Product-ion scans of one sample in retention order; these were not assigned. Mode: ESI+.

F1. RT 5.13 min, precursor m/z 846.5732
281.0490|0.08,
309.1505|0.05,
458.4253|0.07,
503.1031|0.06,
521.1213|0.07,
522.9611|0.08,
661.6013|0.06,
673.0435|0.14,
683.2703|0.05,
759.4243|0.06,
786.4164|0.06,
786.4467|0.12,
811.2377|0.08,
846.5689|1.00

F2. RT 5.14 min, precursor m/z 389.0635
116.9682|0.29,
134.9782|0.05,
152.9899|0.03,
195.0368|1.00,
371.0563|0.20,
389.0588|0.03

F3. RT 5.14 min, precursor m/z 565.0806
116.9698|0.03,
195.0365|0.23,
268.9529|0.04,
310.9959|0.08,
329.0064|0.13,
353.0435|0.03,
371.0547|1.00,
565.0880|0.09

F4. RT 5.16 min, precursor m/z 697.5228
514.4587|0.20,
534.3572|0.02,
568.3335|0.01,
638.4471|0.27,
638.5193|0.01,
695.2996|0.01,
697.5206|1.00

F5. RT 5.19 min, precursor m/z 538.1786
207.0306|0.08,
209.0467|0.07,
221.0838|0.11,
223.0619|0.17,
266.9998|0.21,
281.0502|0.44,
297.0808|0.08,
299.0615|0.09,
341.0161|0.24,
355.0687|1.00,
357.0816|0.13,
371.0969|0.10,
429.0875|0.46,
538.1746|0.34

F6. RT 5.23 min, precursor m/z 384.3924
59.0651|0.07,
62.0630|0.51,
81.0715|0.10,
95.0887|0.10,
109.1007|0.07,
288.9323|0.09,
296.2900|0.13,
302.1696|0.06,
326.2858|0.09,
366.3737|0.44,
367.2693|0.12,
367.3105|0.12,
367.3591|1.00,
367.3875|0.12

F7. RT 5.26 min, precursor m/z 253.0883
59.0633|0.41,
88.9378|0.03,
114.9521|0.03,
116.9686|0.67,
134.9784|0.05,
152.9876|0.03,
195.0376|1.00,
253.0900|0.11

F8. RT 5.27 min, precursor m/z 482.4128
89.0609|0.20,
133.0850|0.19,
177.1021|0.15,
177.1133|0.19,
283.1755|1.00,
447.3516|0.04,
465.3771|0.14,
465.3930|0.44

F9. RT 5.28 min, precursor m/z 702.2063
86.0979|0.02,
125.0001|0.04,
184.0735|1.00,
683.5453|0.02

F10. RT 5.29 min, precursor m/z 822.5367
124.9963|0.09,
184.0729|0.43,
195.0402|0.07,
219.1732|0.07,
220.1781|0.05,
431.1198|0.04,
639.0778|0.04,
724.5728|0.05,
724.6127|0.09,
735.4365|0.37,
766.4340|0.60,
804.5458|1.00,
804.6263|0.10

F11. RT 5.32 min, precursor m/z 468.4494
59.0616|0.23,
59.0656|0.09,
59.0723|0.06,
89.0625|0.19,
89.0719|0.04,
133.0839|0.34,
133.0943|0.05,
177.1082|0.24,
283.1717|1.00,
433.3477|0.33,
451.3614|0.34,
451.4633|0.34

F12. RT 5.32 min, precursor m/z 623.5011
91.0608|0.01,
184.0761|0.14,
185.0762|0.01,
195.0368|0.06,
268.9500|0.02,
329.0042|0.06,
329.0246|0.01,
371.0535|0.35,
430.0877|0.01,
510.1791|0.03,
565.0825|0.05,
567.2422|0.10,
605.4680|0.03,
623.4970|1.00

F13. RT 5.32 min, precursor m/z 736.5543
184.0723|0.31,
341.0113|0.06,
343.0617|0.09,
400.9889|0.33,
458.9883|0.09,
475.0003|0.46,
539.0593|0.08,
551.0704|0.34,
551.4753|0.07,
563.0781|1.00,
629.0871|0.11,
678.5046|0.32,
718.5098|0.27,
719.1702|0.05

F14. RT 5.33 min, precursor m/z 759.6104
184.0731|0.23,
701.5576|1.00,
759.6141|0.14

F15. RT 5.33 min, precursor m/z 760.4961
184.0736|0.28,
185.0769|0.04,
324.2650|0.03,
371.0455|0.04,
372.0555|0.07,
575.5013|0.96,
619.4752|0.21,
701.5626|0.17,
702.5579|1.00,
760.5001|0.80

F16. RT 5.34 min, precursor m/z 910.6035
184.0733|0.02,
385.2717|0.02,
386.2783|0.02,
723.5206|0.03,
723.5425|0.06,
724.5380|0.16,
725.5389|1.00,
852.5521|0.25

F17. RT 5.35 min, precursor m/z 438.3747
59.0690|0.11,
89.0613|0.23,
98.9741|0.03,
133.0773|0.05,
133.0854|0.06,
239.1508|1.00,
421.2507|0.37,
421.3606|0.33,
438.3761|0.78

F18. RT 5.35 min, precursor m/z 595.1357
207.0299|0.05,
223.0526|0.03,
223.0659|0.14,
265.0285|0.03,
266.9962|0.17,
267.0035|0.07,
281.0534|1.00,
281.0743|0.02,
297.0841|0.39,
299.0612|0.21,
355.0721|0.79,
355.1117|0.07,
371.1055|0.11,
595.1348|0.43

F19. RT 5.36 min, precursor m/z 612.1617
207.0324|0.10,
223.0638|0.31,
225.0426|0.06,
265.0211|0.03,
266.9998|0.06,
281.0521|1.00,
285.0094|0.02,
297.0832|0.66,
299.0620|0.35,
355.0710|0.89,
371.1030|0.06,
373.0804|0.11,
595.1371|0.25,
612.1641|0.44

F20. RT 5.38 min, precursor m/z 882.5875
283.0182|0.07,
284.0224|0.01,
600.5143|0.03,
622.4839|0.08,
697.5179|0.56,
720.5322|0.02,
735.4274|0.04,
822.4686|0.05,
882.5858|1.00

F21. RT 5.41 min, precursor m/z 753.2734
59.0630|0.24,
59.0670|0.05,
184.0659|0.34,
239.0021|0.05,
559.1609|0.08,
753.2643|1.00

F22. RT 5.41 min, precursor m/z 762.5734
184.0731|0.25,
219.1737|0.04,
281.0544|0.05,
341.0147|0.03,
355.0739|0.05,
371.1022|0.04,
429.0864|0.05,
575.5024|0.04,
576.5087|0.11,
577.5092|0.42,
621.4894|0.03,
633.3232|0.03,
704.5190|1.00,
727.1432|0.05

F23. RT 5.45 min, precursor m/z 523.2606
107.0507|0.16,
131.0524|0.10,
131.0846|0.07,
144.0556|0.05,
147.0763|0.03,
159.0206|0.19,
159.0791|0.45,
159.1000|0.03,
215.0848|0.25,
253.1177|0.11,
253.1280|0.02,
358.2592|0.03,
523.2577|1.00

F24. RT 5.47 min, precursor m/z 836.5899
184.0742|0.05,
355.0679|0.04,
400.9696|0.02,
429.0877|0.03,
563.0762|0.04,
649.5210|0.06,
650.5186|0.18,
651.5250|1.00,
778.5328|0.50,
801.1679|0.04

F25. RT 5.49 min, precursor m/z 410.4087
59.0635|0.24,
71.0885|0.06,
149.0242|1.00,
167.0326|0.13,
217.0227|0.05,
261.1562|0.08,
279.1597|0.18,
279.1781|0.03,
322.3171|0.26,
352.3642|0.15,
393.2222|0.32,
393.2747|0.10,
393.3307|0.10,
393.3909|0.06

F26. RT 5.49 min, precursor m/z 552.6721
59.0629|0.34,
221.0807|0.09,
223.0614|0.08,
281.0503|0.26,
299.0640|0.07,
341.0198|0.11,
355.0695|0.75,
371.1064|0.37,
429.0860|0.11,
445.1330|0.10,
470.3289|0.18,
499.4798|0.09,
517.5015|0.16,
552.6697|1.00

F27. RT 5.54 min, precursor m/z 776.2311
223.0634|0.11,
266.9990|0.08,
281.0505|0.25,
297.0822|0.11,
299.0597|0.07,
341.0173|0.23,
355.0696|0.65,
371.1008|0.67,
429.0874|0.36,
445.1196|0.38,
503.1066|0.25,
519.1359|0.09,
741.1926|0.24,
776.2285|1.00

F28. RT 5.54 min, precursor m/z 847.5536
184.0743|0.14,
195.0326|0.10,
219.1724|0.13,
341.0206|0.13,
355.0728|0.17,
394.1848|0.10,
552.3488|0.22,
760.4525|0.11,
770.4999|0.18,
774.4649|0.32,
789.5395|0.19,
789.5627|0.08,
830.5260|0.29,
847.5577|1.00

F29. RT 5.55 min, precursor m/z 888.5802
184.0734|0.23,
185.0772|0.03,
611.5349|0.02,
703.5500|0.03,
878.5636|0.64,
879.5686|1.00,
880.5690|0.82,
881.5814|0.23,
888.5748|0.10

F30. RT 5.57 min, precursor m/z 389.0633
116.9685|0.28,
134.9780|0.04,
152.9901|0.02,
195.0358|1.00,
371.0555|0.18,
389.0626|0.06

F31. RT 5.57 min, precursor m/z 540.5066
59.0624|0.50,
133.0859|0.14,
209.0278|0.07,
283.1742|0.34,
327.2062|1.00,
523.3972|0.80

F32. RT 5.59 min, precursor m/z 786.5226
601.5184|1.00,
645.4858|0.23,
786.5219|0.59

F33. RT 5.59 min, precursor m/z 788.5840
184.0730|0.17,
313.2734|0.04,
599.5028|0.46,
601.5233|0.08,
602.5200|0.10,
603.5255|0.49,
645.4767|0.02,
647.4957|0.14,
730.5354|1.00,
771.5132|0.05

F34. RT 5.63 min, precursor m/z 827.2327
69.0465|0.17,
184.0679|0.04,
195.0363|0.03,
570.4562|0.10,
627.0027|0.05,
643.4697|0.33,
644.4713|0.17,
752.4954|0.03,
752.5305|0.25,
753.5118|0.18,
767.4399|0.10,
767.4708|0.19,
768.4626|0.02,
827.2402|1.00

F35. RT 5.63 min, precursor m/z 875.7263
184.0740|0.51,
362.1701|0.22,
615.5420|0.13,
772.3760|0.05,
815.4382|0.14,
815.5067|0.14,
816.5569|0.10,
817.5574|1.00,
835.5317|0.19,
854.5202|0.15,
854.5591|0.49,
855.5375|0.10,
855.5589|0.27,
857.5738|0.20

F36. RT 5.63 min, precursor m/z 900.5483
513.2316|0.01,
717.4799|0.20,
802.6100|0.01,
841.4732|0.13,
900.5476|1.00

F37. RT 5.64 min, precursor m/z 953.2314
116.9672|0.06,
195.0354|1.00,
717.4773|0.07,
717.5054|0.06,
894.5831|0.06,
900.5421|0.05,
900.5760|0.05,
953.2304|0.47

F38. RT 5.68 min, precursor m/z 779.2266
355.0702|0.09,
356.0717|0.12,
357.0690|0.12,
358.0688|0.08,
371.1015|0.09,
372.1028|0.13,
373.0998|0.13,
374.0999|0.08,
431.0868|0.06,
447.1199|0.07,
448.1190|0.07,
506.1050|0.06,
744.1933|0.15,
779.2310|1.00

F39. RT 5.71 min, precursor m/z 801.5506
203.1436|0.07,
219.1749|1.00,
220.1446|0.04,
566.3577|0.02,
672.3991|0.02,
728.4610|0.09,
784.5226|0.36,
798.9742|0.03,
801.5473|0.51

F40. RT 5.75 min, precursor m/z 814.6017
184.0733|0.20,
629.5374|0.03,
631.4658|0.03,
673.5029|0.02,
755.4513|0.02,
756.5518|1.00

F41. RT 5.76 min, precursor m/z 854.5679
184.0732|0.14,
577.5160|0.26,
670.4855|0.01,
671.4883|0.02,
795.4813|0.03,
830.5754|0.01,
837.5397|0.03,
854.5647|1.00

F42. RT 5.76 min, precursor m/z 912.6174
184.0721|0.21,
613.5039|0.02,
635.5448|0.07,
717.5883|0.06,
718.5392|0.71,
718.5962|0.06,
725.2559|0.03,
725.5452|0.08,
726.5564|0.06,
727.5550|0.61,
832.5828|0.04,
852.4961|0.04,
854.5580|1.00,
854.6391|0.03

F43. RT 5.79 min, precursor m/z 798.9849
184.0760|0.06,
327.2918|0.07,
374.2711|0.03,
609.5176|0.04,
613.5179|1.00,
615.4747|0.05,
618.5598|0.03,
618.5984|0.03,
625.5040|0.04,
625.5230|0.08,
740.5306|0.02,
740.5576|0.05,
780.5573|0.02,
781.5278|0.02

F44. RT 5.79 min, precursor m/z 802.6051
203.1431|0.04,
219.1750|1.00,
220.1783|0.61,
619.4673|0.05,
729.4662|0.05,
743.4598|0.05,
785.5276|0.31

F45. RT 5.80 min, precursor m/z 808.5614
184.0744|0.15,
185.0751|0.01,
264.2683|0.02,
530.5394|0.01,
537.3344|0.02,
548.5396|0.04,
623.5012|0.13,
667.5035|0.03,
710.5917|0.14,
726.5654|0.03,
750.5337|0.01,
750.5659|0.03,
790.5375|0.01,
808.5717|1.00

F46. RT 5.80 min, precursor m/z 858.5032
164.0045|0.01,
487.2215|0.02,
596.9930|0.05,
673.0265|0.02,
685.0523|0.01,
695.5203|0.04,
717.4814|0.19,
735.4863|0.01,
761.0117|0.01,
815.4545|0.12,
815.4872|0.02,
826.5907|0.02,
855.7043|0.01,
858.4995|1.00

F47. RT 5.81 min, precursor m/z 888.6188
184.0741|0.10,
611.5399|0.56,
830.5682|1.00,
871.5670|0.19,
888.6127|0.20

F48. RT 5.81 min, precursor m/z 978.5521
116.9716|0.06,
184.0755|0.03,
195.0352|0.76,
611.5389|0.24,
784.6022|0.06,
802.5283|0.23,
830.5601|0.22,
978.5492|1.00

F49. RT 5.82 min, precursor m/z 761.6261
184.0735|0.29,
703.5724|1.00,
761.6249|0.12

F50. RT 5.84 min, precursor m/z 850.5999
184.0735|0.18,
665.5465|0.15,
695.5056|0.10,
752.5893|0.04,
753.5413|0.02,
790.5640|0.02,
792.5523|1.00

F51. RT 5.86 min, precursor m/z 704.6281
125.0006|0.05,
184.0735|1.00,
185.0766|0.35,
686.5639|0.09,
702.3124|0.05

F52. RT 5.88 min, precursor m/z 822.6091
184.0735|0.13,
637.5135|0.03,
764.5569|1.00,
822.6042|0.20

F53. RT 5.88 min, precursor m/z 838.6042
184.0735|0.13,
651.5276|0.02,
652.5351|0.03,
653.5407|0.23,
697.5167|0.64,
780.5514|1.00

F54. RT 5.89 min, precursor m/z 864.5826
184.0737|0.14,
804.5063|0.03,
806.5680|1.00

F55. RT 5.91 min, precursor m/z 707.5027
86.0983|0.02,
125.0005|0.05,
184.0739|1.00,
185.0769|0.34,
705.2684|0.06

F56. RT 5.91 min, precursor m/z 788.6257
184.0739|0.04,
603.5340|0.38,
647.5015|1.00,
788.6188|0.06

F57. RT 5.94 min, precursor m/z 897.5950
184.0730|0.22,
698.5142|0.09,
703.5715|1.00,
839.5395|0.09,
863.5815|0.02,
897.6011|0.33

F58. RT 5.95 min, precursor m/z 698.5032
119.0861|0.11,
264.2639|0.03,
264.2747|0.08,
267.2696|0.13,
395.3190|0.09,
413.3228|0.28,
518.4878|0.13,
520.5208|0.05,
529.3855|0.13,
543.3666|0.03,
547.4028|0.57,
557.4849|0.03,
681.4756|0.61,
698.5080|1.00

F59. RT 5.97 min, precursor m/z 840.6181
184.0732|0.10,
652.5357|0.02,
653.5391|0.09,
654.5438|0.06,
655.5522|0.25,
697.5124|0.05,
698.5219|0.13,
699.5236|1.00,
782.5650|0.57

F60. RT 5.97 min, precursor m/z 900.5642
184.0732|0.12,
706.5371|1.00,
869.3714|0.04,
900.5623|0.29

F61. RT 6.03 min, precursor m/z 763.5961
184.0746|0.03,
577.5178|0.13,
578.5217|1.00,
622.4881|0.08,
763.5991|0.07

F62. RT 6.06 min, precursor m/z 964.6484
184.0746|0.15,
770.5623|0.05,
779.5933|0.02,
806.5475|0.07,
806.5978|0.04,
807.5684|0.04,
904.5166|0.06,
906.5505|0.03,
906.5969|1.00,
909.5511|0.06,
964.6418|0.24

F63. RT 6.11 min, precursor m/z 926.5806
184.0730|0.13,
732.5511|1.00,
926.5804|0.28

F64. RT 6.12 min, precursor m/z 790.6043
184.0735|0.28,
369.3502|0.07,
603.5322|0.02,
604.5384|0.03,
605.5395|0.15,
649.5189|0.11,
732.5519|1.00

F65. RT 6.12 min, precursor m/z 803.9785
184.0742|1.00,
185.0714|0.08,
219.1785|0.28,
220.1783|0.27,
603.5312|0.38,
603.5533|0.10,
604.5389|0.66,
732.5345|0.11,
745.5678|0.57,
779.5814|0.12,
782.5767|0.78,
783.5659|0.96,
787.4566|0.17,
790.5547|0.12

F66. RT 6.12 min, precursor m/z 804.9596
146.9844|0.11,
184.0741|1.00,
605.5101|0.06,
621.4727|0.44,
621.5043|0.12,
745.4495|0.10,
745.4922|0.25,
780.5175|0.20,
780.5498|0.10,
784.5760|0.20

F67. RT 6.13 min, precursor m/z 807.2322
86.0985|0.03,
125.0005|0.06,
184.0737|1.00,
185.0762|0.03,
803.9740|0.04

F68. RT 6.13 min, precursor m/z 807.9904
86.0983|0.03,
125.0005|0.07,
184.0736|1.00,
185.0766|0.29,
804.9759|0.09

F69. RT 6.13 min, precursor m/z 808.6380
125.0000|0.04,
184.0736|1.00,
185.0764|0.40,
186.0778|0.15,
805.9714|0.08

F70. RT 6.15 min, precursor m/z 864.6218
184.0735|0.10,
679.5629|0.03,
723.5312|0.18,
806.5636|1.00

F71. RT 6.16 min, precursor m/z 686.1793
207.0329|0.04,
223.0641|0.15,
266.9999|0.10,
281.0520|0.26,
285.0098|0.03,
297.0825|0.14,
299.0624|0.07,
341.0190|0.05,
355.0711|1.00,
371.1024|0.70,
373.0815|0.07,
429.0887|0.16,
669.1545|0.04,
686.1821|0.63

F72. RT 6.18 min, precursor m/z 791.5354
184.0741|0.49,
185.0767|0.05,
604.5375|0.04,
605.5386|0.03,
606.5439|0.10,
650.5203|0.08,
732.5529|0.09,
733.5521|0.54,
758.5684|0.16,
759.5664|0.07,
782.5680|1.00,
783.5703|0.54

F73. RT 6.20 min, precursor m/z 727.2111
59.0638|0.22,
59.0747|0.03,
252.2664|0.03,
264.2737|0.21,
520.4924|0.06,
727.2103|1.00

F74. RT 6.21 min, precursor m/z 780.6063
146.9823|0.10,
184.0744|0.48,
185.0778|0.09,
575.5004|0.23,
591.5345|0.07,
597.4849|0.80,
639.5305|0.05,
721.4767|1.00,
722.5601|0.06,
758.5660|0.27,
759.5700|0.50,
760.5723|0.47,
761.5792|0.10,
778.0347|0.05

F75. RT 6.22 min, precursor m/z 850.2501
223.0649|0.10,
266.9997|0.09,
281.0523|0.23,
297.0833|0.11,
341.0191|0.25,
355.0710|1.00,
371.1022|0.81,
429.0897|0.44,
445.1205|0.50,
503.1074|0.15,
519.1380|0.10,
577.1245|0.07,
815.2117|0.35,
850.2471|1.00

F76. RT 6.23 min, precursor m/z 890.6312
184.0739|0.11,
705.5790|0.14,
832.5815|1.00,
890.6197|0.22

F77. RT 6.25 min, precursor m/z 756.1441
184.0728|1.00,
185.0708|0.06,
311.2484|0.11,
325.2689|0.11,
368.3896|0.15,
550.4788|0.14

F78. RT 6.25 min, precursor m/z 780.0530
124.9997|0.02,
184.0726|0.68,
185.0747|0.07,
591.5323|0.07,
597.4802|0.08,
624.4866|0.02,
624.5112|0.08,
720.5250|0.02,
721.4673|0.07,
721.5544|0.30,
732.5458|0.03,
758.5667|0.73,
759.5672|1.00,
760.5670|0.28

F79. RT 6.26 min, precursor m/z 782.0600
124.9994|0.02,
184.0729|1.00,
576.5006|0.03,
592.5366|0.03,
597.4833|0.03,
598.4859|0.10,
623.5026|0.04,
722.4830|0.12,
758.5637|0.06,
759.5662|0.05,
764.5150|0.05,
780.0499|0.02,
780.5544|0.06

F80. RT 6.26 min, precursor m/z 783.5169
124.9995|0.04,
184.0729|1.00,
185.0759|0.25,
781.0547|0.05

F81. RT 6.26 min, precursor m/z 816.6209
184.0731|0.15,
631.5555|0.03,
758.5656|1.00,
816.6143|0.16

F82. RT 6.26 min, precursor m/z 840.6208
184.0726|0.14,
655.5588|0.05,
699.5276|0.07,
782.5651|1.00,
840.6124|0.15

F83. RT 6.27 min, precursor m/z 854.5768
343.0150|0.22,
355.0688|0.50,
356.0694|0.45,
357.0667|1.00,
358.0678|0.37,
359.0626|0.28,
371.0995|0.33,
372.1011|0.34,
373.0976|0.65,
374.0992|0.25,
431.0848|0.35,
447.1191|0.45,
819.2097|0.82,
854.5645|0.34

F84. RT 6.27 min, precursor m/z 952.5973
184.0733|0.10,
758.5668|1.00,
952.5933|0.24

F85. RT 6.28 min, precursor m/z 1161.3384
184.0699|0.20,
623.4964|0.15,
720.5601|0.08,
732.5627|0.12,
758.5675|0.37,
759.5807|0.40,
780.5478|0.14,
782.5635|1.00,
784.5660|0.15,
786.5211|0.10,
787.4742|0.08,
804.5413|0.08,
805.5773|0.08,
809.5864|0.12

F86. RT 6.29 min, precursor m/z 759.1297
86.0982|0.02,
125.0011|0.05,
184.0744|1.00,
756.1387|0.03

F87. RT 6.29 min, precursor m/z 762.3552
86.0965|0.03,
125.0015|0.07,
184.0756|1.00,
185.0771|0.25,
186.0789|0.21,
577.4836|0.03,
577.5164|0.14,
577.5351|0.17,
623.5135|0.12,
715.5671|0.04,
758.5798|0.06,
759.5721|0.13,
759.5868|0.04,
760.5810|0.05

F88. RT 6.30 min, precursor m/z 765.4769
623.5032|0.21,
624.5060|1.00

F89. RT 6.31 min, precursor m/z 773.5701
336.2904|0.16,
337.2933|0.17,
339.2893|1.00,
340.2928|0.99,
385.2746|0.58,
386.2779|0.65,
388.2616|0.37,
389.2652|0.24,
588.5404|0.17,
623.4991|0.40,
624.5060|0.28,
632.5099|0.45,
764.5205|0.48,
765.5269|0.38

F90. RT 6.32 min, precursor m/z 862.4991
184.0722|0.04,
264.2690|0.06,
367.1976|0.12,
602.5833|0.11,
628.5408|0.18,
677.5535|0.16,
721.5073|0.11,
759.4282|0.45,
764.6385|0.38,
780.5417|0.12,
782.6517|0.07,
802.4673|1.00,
804.5945|0.13,
819.4931|0.07

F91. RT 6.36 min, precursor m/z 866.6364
184.0739|0.12,
808.5845|1.00,
866.6351|0.19

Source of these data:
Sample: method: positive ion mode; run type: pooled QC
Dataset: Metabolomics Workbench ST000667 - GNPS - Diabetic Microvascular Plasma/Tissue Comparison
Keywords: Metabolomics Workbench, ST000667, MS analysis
